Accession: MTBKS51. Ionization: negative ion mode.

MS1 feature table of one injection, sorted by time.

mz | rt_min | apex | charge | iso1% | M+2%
153.871 | 14.91 | 1.2e1 | - | - | -
183.860 | 14.92 | 8.7e0 | - | - | -
655.427 | 14.92 | 8.1e0 | - | - | -
101.934 | 14.93 | 2.7e1 | - | - | -
681.443 | 14.93 | 1.3e1 | - | - | -
708.441 | 14.93 | 1.1e1 | - | - | -
200.854 | 14.94 | 3.7e1 | - | - | -
743.456 | 14.94 | 1.0e1 | - | - | -
485.280 | 14.96 | 2.9e1 | - | - | -
283.773 | 14.96 | 8.1e0 | - | - | -
201.856 | 14.97 | 1.6e1 | - | - | -
197.805 | 14.97 | 1.0e1 | - | - | -
699.492 | 14.97 | 5.1e0 | - | - | -
174.861 | 14.98 | 2.4e1 | - | - | -
326.182 | 14.98 | 1.1e1 | - | - | -
161.869 | 14.98 | 1.0e1 | - | - | -
112.983 | 14.98 | 2.5e1 | - | - | -
174.825 | 14.99 | 1.3e1 | - | - | -
326.189 | 14.99 | 1.2e1 | - | - | -
406.273 | 14.99 | 1.2e1 | - | - | -
713.170 | 15.04 | 1.9e1 | - | - | -
184.861 | 15.04 | 1.3e1 | - | - | -
208.827 | 15.04 | 1.7e1 | - | - | -
290.786 | 15.06 | 1.8e1 | - | - | -
451.331 | 15.06 | 1.2e1 | - | - | -
162.838 | 15.06 | 9.1e0 | - | - | -
485.284 | 15.07 | 2.8e1 | - | - | -
176.859 | 15.07 | 1.6e1 | - | - | -
741.476 | 15.07 | 1.3e1 | - | - | -
195.803 | 15.07 | 1.0e1 | - | - | -
216.852 | 15.08 | 3.4e1 | - | - | -
890.452 | 15.08 | 8.1e0 | - | - | -
308.744 | 15.09 | 2.1e1 | - | - | -
102.930 | 15.09 | 1.4e1 | - | - | -
925.231 | 15.09 | 1.2e1 | - | - | -
184.867 | 15.09 | 1.5e1 | - | - | -
263.166 | 15.09 | 1.5e1 | - | - | -
135.895 | 15.09 | 1.5e1 | - | - | -
290.781 | 15.10 | 1.7e1 | - | - | -
310.744 | 15.11 | 1.2e1 | - | - | -
